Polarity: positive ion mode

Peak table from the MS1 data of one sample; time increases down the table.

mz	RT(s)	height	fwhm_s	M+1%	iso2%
879.101	384	1.9e1	4	-	-
780.194	384	1.9e1	5	-	-
803.150	385	5.3e1	3	-	-
810.219	385	5.1e1	4	-	-
177.054	385	2.8e1	4	-	-
874.111	385	5.8e1	4	-	-
110.025	386	2.0e1	4	-	-
186.955	387	4.2e1	6	-	-
111.988	387	2.7e1	6	-	-
729.144	388	5.3e1	3	-	-
100.513	388	1.2e1	12	-	-
130.971	388	7.2e1	73	-	-
141.964	388	5.0e1	8	-	-
321.173	388	3.2e1	3	-	-
166.088	389	4.5e1	4	-	-
169.976	389	2.0e1	11	-	-
102.016	389	2.0e1	11	-	-
169.982	389	1.4e1	4	-	-
110.023	390	2.0e1	9	-	-
115.974	391	2.2e1	6	-	-
130.015	392	1.6e1	4	-	-
145.933	392	1.3e1	5	-	-
128.957	392	6.3e1	31	-	-
154.993	393	2.8e1	10	-	-
171.993	393	1.5e1	4	-	-
110.025	394	1.8e1	6	-	-
100.516	394	1.5e1	8	-	-
141.963	395	4.3e1	5	-	-
158.006	395	3.6e1	9	-	-
158.003	397	3.0e1	8	-	-
803.262	397	1.3e1	4	-	-
513.276	397	4.1e1	5	-	-
111.988	397	2.5e1	11	-	-
729.316	397	2.2e1	3	-	-
139.992	397	1.9e1	6	-	-
801.228	398	4.4e1	5	-	-
764.365	398	3.0e1	3	-	-
769.319	398	2.1e1	4	-	-
568.283	398	1.9e1	3	-	-
535.255	398	1.8e1	5	-	-
141.963	400	5.0e1	12	-	-
110.026	400	2.2e1	5	-	-
186.957	401	4.9e1	15	-	-
130.018	401	2.0e1	5	-	-
156.968	402	1.5e1	6	-	-
130.971	403	7.9e1	38	-	-
159.117	404	1.9e1	4	-	-
143.964	404	1.2e1	12	-	-
557.132	405	1.6e1	5	-	-
130.013	405	1.9e1	5	-	-
169.976	406	1.6e1	6	-	-
102.020	406	1.9e1	12	-	-
112.022	407	3.9e1	2	-	-
111.989	408	3.6e1	9	-	-
186.956	409	4.4e1	11	-	-
139.992	409	2.1e1	4	-	-
115.969	410	1.8e1	11	-	-
113.970	410	7.2e1	56	-	-
182.974	411	2.3e1	5	-	-
141.966	412	4.4e1	4	-	-
110.022	412	2.2e1	13	-	-
130.015	412	1.9e1	4	-	-
112.969	412	1.8e1	9	-	-
171.995	416	1.8e1	3	-	-
169.981	417	2.3e1	8	-	-
128.955	418	5.6e1	4	-	-
158.006	418	3.3e1	18	-	-
285.164	419	3.5e1	4	-	-
599.265	420	6.4e1	3	-	-
112.022	420	2.8e1	4	-	-
171.999	420	1.4e1	3	-	-
557.134	420	4.9e1	3	-	-
186.953	421	3.4e1	4	-	-
329.060	422	1.3e1	5	-	-
114.976	423	1.3e1	4	-	-
139.986	424	1.3e1	3	-	-
330.065	424	3.1e1	7	-	-
685.081	424	1.3e1	2	-	-
426.002	425	2.4e1	5	-	-
333.069	425	4.1e1	4	-	-
182.984	425	1.8e1	4	-	-
128.956	426	7.4e1	24	-	-
169.979	426	2.1e1	4	-	-
645.246	426	1.4e1	2	-	-
549.106	427	3.6e1	3	-	-
130.010	427	1.7e1	4	-	-
115.971	428	1.9e1	9	-	-
302.062	429	2.9e1	5	-	-
708.330	429	8.1e1	5	-	-
346.248	429	7.1e1	3	-	-
594.250	429	4.1e1	3	-	-
311.213	430	7.9e1	3	-	-
213.149	430	7.7e1	5	-	-
159.119	430	7.6e1	4	-	-
235.167	430	7.1e1	4	-	-
603.396	430	6.6e1	4	-	-
621.399	430	6.6e1	4	-	-
177.131	430	5.8e1	4	-	-
1091.411	430	5.7e1	3	-	-
1092.430	430	5.6e1	3	-	-
133.108	430	5.2e1	4	-	-
424.137	430	4.6e1	4	-	-
387.130	430	4.1e1	4	35	-
717.319	430	4.0e1	3	-	-
171.105	430	3.4e1	4	-	-
1062.465	430	1.9e1	3	-	-
696.363	430	1.9e1	3	-	-
268.066	430	1.3e1	3	-	-
367.173	430	7.9e1	4	-	-
487.321	430	6.5e1	4	-	-
506.319	430	3.5e1	4	-	-
732.304	430	1.4e1	3	-	-
159.968	432	1.6e1	4	-	-
297.216	433	2.4e1	3	-	-
598.294	433	1.3e1	6	-	-
558.135	433	1.2e1	2	-	-
661.254	434	4.9e1	2	-	-
182.979	434	2.2e1	9	-	-
662.248	435	2.2e1	4	-	-
171.992	436	1.9e1	3	-	-
139.982	437	1.5e1	3	-	-
130.011	438	2.0e1	4	-	-
110.023	438	2.4e1	23	-	-
549.126	438	1.8e1	3	-	-
111.989	440	3.2e1	8	-	-
130.970	440	7.0e1	4	-	-
112.022	440	4.0e1	24	-	-
115.972	441	1.9e1	9	-	-
102.021	441	1.9e1	10	-	-
130.014	441	1.7e1	5	-	-
100.515	441	1.5e1	5	-	-
226.179	443	4.6e1	3	-	-
158.005	443	3.7e1	13	-	-
154.986	443	2.0e1	4	-	-
169.976	443	1.9e1	3	-	-
127.046	444	1.7e1	5	-	-
145.934	446	1.7e1	6	-	-
171.994	446	1.7e1	6	-	-
130.013	447	2.1e1	6	-	-
158.008	448	3.1e1	7	-	-
115.973	449	2.0e1	5	-	-
171.998	449	1.7e1	3	-	-
186.957	450	4.3e1	9	-	-
100.515	450	1.4e1	8	-	-
141.962	451	3.9e1	5	-	-
111.988	451	3.0e1	5	-	-
323.067	451	6.2e1	3	-	-
285.056	451	2.8e1	4	-	-
238.063	452	4.1e1	4	-	-
154.996	453	1.9e1	7	-	-
141.967	454	3.3e1	3	-	-
267.063	455	5.4e1	4	-	-
697.332	455	1.6e1	4	-	-
133.107	455	5.4e1	4	-	-
167.146	455	3.4e1	6	-	-
625.428	456	7.3e1	4	-	-
607.417	456	7.1e1	3	-	-
713.359	456	7.0e1	3	-	-
596.269	456	6.0e1	3	-	-
362.274	456	5.5e1	5	-	-
257.222	456	4.9e1	4	-	-
1044.547	456	4.3e1	2	-	-
389.145	456	4.2e1	4	-	-
313.229	456	4.0e1	4	-	-
696.350	456	3.8e1	3	-	-
308.079	456	3.5e1	5	-	-
167.143	456	3.4e1	5	-	-
125.099	456	2.4e1	4	-	-
384.154	456	2.0e1	5	-	-
1069.539	456	1.8e1	4	-	-
161.138	456	1.7e1	3	-	-
1110.438	456	1.4e1	5	-	-
348.262	456	7.5e1	5	25	-
301.245	456	6.7e1	4	-	-
426.149	456	6.2e1	5	-	-
1097.462	456	5.8e1	4	-	-
171.104	456	5.1e1	4	-	-
151.115	456	3.9e1	4	-	-
882.425	456	3.5e1	5	-	-
1101.483	456	2.6e1	5	-	-
613.272	456	2.5e1	3	-	-
593.229	457	1.5e1	4	-	-
130.014	458	1.3e1	4	-	-
186.961	458	3.1e1	6	-	-
269.167	460	3.2e1	4	-	-
599.279	460	4.3e1	4	-	-
600.266	460	3.0e1	4	-	-
601.279	460	2.3e1	5	-	-
280.083	461	3.6e1	3	-	-
754.255	461	2.6e1	4	-	-
275.077	461	1.8e1	3	-	-
109.105	461	1.8e1	3	-	-
115.080	461	1.4e1	3	-	-
564.128	461	1.3e1	3	-	-
454.262	462	7.8e1	5	-	-
105.075	462	5.7e1	4	-	-
268.076	462	4.5e1	4	-	-
309.096	462	2.9e1	4	-	-
185.156	462	1.6e1	4	-	-
311.085	462	1.5e1	3	-	-
749.247	462	8.0e1	4	-	-
137.137	462	7.6e1	5	-	-
750.256	462	7.6e1	4	36	-
480.207	462	7.5e1	4	-	-
133.104	462	6.5e1	5	-	-
121.107	462	5.6e1	4	-	-
536.123	462	2.6e1	4	-	-
748.251	462	2.0e1	3	-	-
762.254	463	1.8e1	5	-	-
107.090	463	1.6e1	6	-	-
130.011	465	1.6e1	5	-	-
115.969	465	1.4e1	16	-	-
130.013	467	2.2e1	7	-	-
111.987	467	2.4e1	22	-	-
169.980	467	1.8e1	5	-	-
112.021	468	3.4e1	13	-	-
171.997	468	1.6e1	5	-	-
130.971	468	7.3e1	37	8	-
186.956	468	5.0e1	7	-	-
182.974	468	2.3e1	8	-	-
141.967	469	4.5e1	3	-	-
102.021	469	1.7e1	6	-	-
145.933	470	1.7e1	4	-	-
112.968	470	1.6e1	6	-	-
141.963	472	4.6e1	6	-	-
171.992	472	1.3e1	5	-	-
154.995	472	2.5e1	5	-	-
100.515	472	1.9e1	6	-	-
186.960	473	4.4e1	7	-	-
115.970	473	1.8e1	7	-	-
241.886	473	1.4e1	8	-	-
524.240	474	3.6e1	3	-	-
158.004	474	3.4e1	11	-	-
112.962	475	1.4e1	6	-	-
680.221	475	6.4e1	4	-	-
603.328	475	4.6e1	4	-	-
684.205	475	3.2e1	4	-	-
576.169	475	3.1e1	4	39	-
655.236	475	1.3e1	7	-	-
682.237	476	5.0e1	5	-	-
249.055	476	1.7e1	4	-	-
618.190	476	1.4e1	4	-	-
602.310	476	7.9e1	6	-	-
231.054	476	1.6e1	4	-	-
1223.467	477	1.8e1	5	-	-
1186.580	477	1.2e1	4	-	-
513.259	477	5.2e1	4	-	-
284.239	477	2.4e1	2	-	-
273.225	477	1.6e1	4	-	-
552.290	477	1.5e1	7	-	-
156.969	477	1.3e1	8	-	-
636.191	478	4.4e1	5	-	-
299.228	478	3.2e1	4	-	-
485.258	478	1.6e1	6	-	-
102.020	479	1.4e1	3	-	-
171.994	479	1.5e1	6	-	-
141.964	482	5.7e1	36	-	-
110.023	482	2.7e1	24	-	-
111.523	482	2.1e1	5	-	-
113.969	483	6.9e1	36	-	-
139.991	484	2.8e1	3	-	-
549.279	484	6.9e1	3	-	-
607.266	484	1.8e1	5	-	-
557.128	484	1.6e1	4	-	-
159.968	484	1.6e1	3	-	-
128.957	485	6.6e1	67	-	-
102.019	485	1.3e1	10	-	-
186.960	485	5.5e1	12	-	-
154.990	489	2.6e1	8	-	-
149.024	489	2.8e1	3	-	-
130.015	489	2.0e1	5	-	-
139.993	490	1.9e1	4	-	-
111.989	491	3.6e1	5	-	-
141.966	492	4.2e1	6	-	-
143.964	492	1.5e1	5	-	-
111.525	493	1.5e1	7	-	-
169.980	493	2.1e1	5	-	-
112.964	494	1.8e1	6	-	-
115.969	494	2.0e1	4	-	-
159.966	495	1.5e1	6	-	-
111.993	496	2.3e1	6	-	-
139.995	497	2.1e1	7	-	-
130.017	497	2.0e1	4	-	-
228.194	497	6.9e1	9	-	-
171.996	498	1.8e1	8	-	-
154.996	499	2.3e1	8	-	-
110.024	501	2.7e1	22	-	-
250.173	501	1.8e1	4	-	-
111.990	502	2.5e1	4	-	-
159.966	502	1.5e1	4	-	-
113.970	503	6.5e1	63	-	-
184.986	503	1.3e1	4	-	-
130.014	504	1.9e1	10	-	-
182.976	505	3.3e1	6	-	-
154.994	506	2.6e1	6	-	-
547.262	507	3.1e1	4	-	-
299.226	507	1.7e1	4	-	-
102.019	507	1.6e1	4	-	-
186.959	508	4.9e1	14	-	-
158.006	508	3.7e1	45	-	-
565.273	508	1.9e1	4	-	-
111.525	508	1.3e1	5	-	-
497.277	511	1.8e1	4	-	-
113.068	511	1.3e1	4	-	-
112.964	512	1.7e1	9	-	-
112.021	512	4.8e1	40	-	-
169.982	513	1.5e1	5	-	-
130.016	514	1.7e1	6	-	-
111.526	514	1.5e1	13	-	-
112.018	514	3.5e1	3	-	-
112.022	518	4.8e1	12	-	-
241.882	518	1.8e1	4	-	-
111.985	519	2.1e1	11	-	-
141.965	520	4.8e1	6	-	-
100.515	520	2.6e1	26	-	-
265.099	521	5.1e1	5	-	-
113.068	521	1.2e1	5	-	-
110.024	521	2.7e1	15	-	-
139.989	521	2.3e1	15	-	-
156.975	522	1.6e1	6	-	-
141.966	524	5.4e1	4	-	-
186.960	524	4.9e1	8	-	-
112.966	524	1.6e1	4	-	-
139.992	526	2.4e1	11	-	-
169.980	526	2.2e1	13	-	-
111.990	528	2.7e1	13	-	-
141.961	528	4.6e1	4	-	-
186.956	530	4.4e1	3	-	-
110.024	531	3.1e1	11	-	-
165.986	533	1.3e1	2	-	-
257.179	533	1.3e1	5	-	-
275.195	534	5.5e1	5	-	-
334.216	534	2.2e1	6	-	-
154.990	534	2.1e1	3	-	-
141.963	535	5.6e1	6	-	-
130.972	536	6.4e1	46	-	-
128.956	537	5.8e1	37	-	-
110.023	537	2.8e1	7	-	-
115.971	538	1.8e1	9	-	-
130.013	539	1.8e1	9	-	-
110.025	541	2.9e1	11	-	-
184.984	541	2.4e1	4	-	-
182.970	541	2.2e1	10	-	-
114.975	541	1.2e1	6	-	-
158.009	542	3.2e1	3	-	-
112.969	542	1.4e1	4	-	-
111.991	545	2.2e1	15	-	-
102.100	545	1.5e1	5	-	-
156.973	545	1.4e1	8	-	-
827.219	546	4.6e1	5	-	-
366.027	546	3.1e1	4	-	-
119.056	546	2.0e1	2	-	-
489.087	546	3.3e1	5	-	-
147.071	546	3.0e1	6	-	-
221.050	546	1.8e1	7	-	-
487.223	546	1.5e1	3	-	-
725.179	546	1.5e1	3	-	-
369.158	547	7.5e1	4	20	-
425.113	547	7.3e1	7	28	-
487.075	547	5.0e1	3	-	-
811.264	547	2.2e1	3	-	-
355.093	547	1.4e1	3	-	-
129.058	547	2.1e1	5	-	-
486.068	548	7.2e1	6	-	-
482.080	548	2.1e1	4	-	-
143.959	549	1.2e1	5	-	-
143.043	551	1.6e1	2	-	-
158.004	552	3.3e1	8	-	-
433.226	553	1.2e1	2	-	-
130.015	554	1.5e1	4	-	-
100.513	554	1.5e1	4	-	-
111.528	555	1.3e1	7	-	-
277.175	555	4.8e1	5	-	-
158.006	555	3.0e1	7	-	-
154.995	555	2.6e1	5	-	-
130.972	556	5.8e1	33	-	-
115.968	556	2.0e1	15	-	-
113.971	557	5.4e1	4	-	-
156.968	557	1.3e1	4	-	-
100.517	558	2.0e1	7	-	-
154.992	558	1.9e1	6	-	-
139.993	558	2.5e1	7	-	-
113.970	559	6.1e1	85	-	-
186.957	559	4.9e1	7	-	-
111.524	559	1.6e1	11	-	-
159.966	560	1.5e1	7	-	-
130.012	560	1.6e1	3	-	-
141.963	561	4.8e1	22	15	30
158.003	562	3.2e1	13	-	-
100.514	562	2.1e1	21	-	-
111.987	563	2.4e1	8	-	-
241.877	563	1.8e1	7	-	-
154.989	566	2.5e1	4	-	-
111.527	566	1.8e1	7	-	-
169.981	569	2.2e1	7	-	-
141.967	570	5.4e1	7	-	-
316.278	570	3.4e1	4	-	-
241.880	570	1.3e1	3	-	-
186.959	571	4.7e1	15	-	-
158.009	573	2.8e1	16	-	-
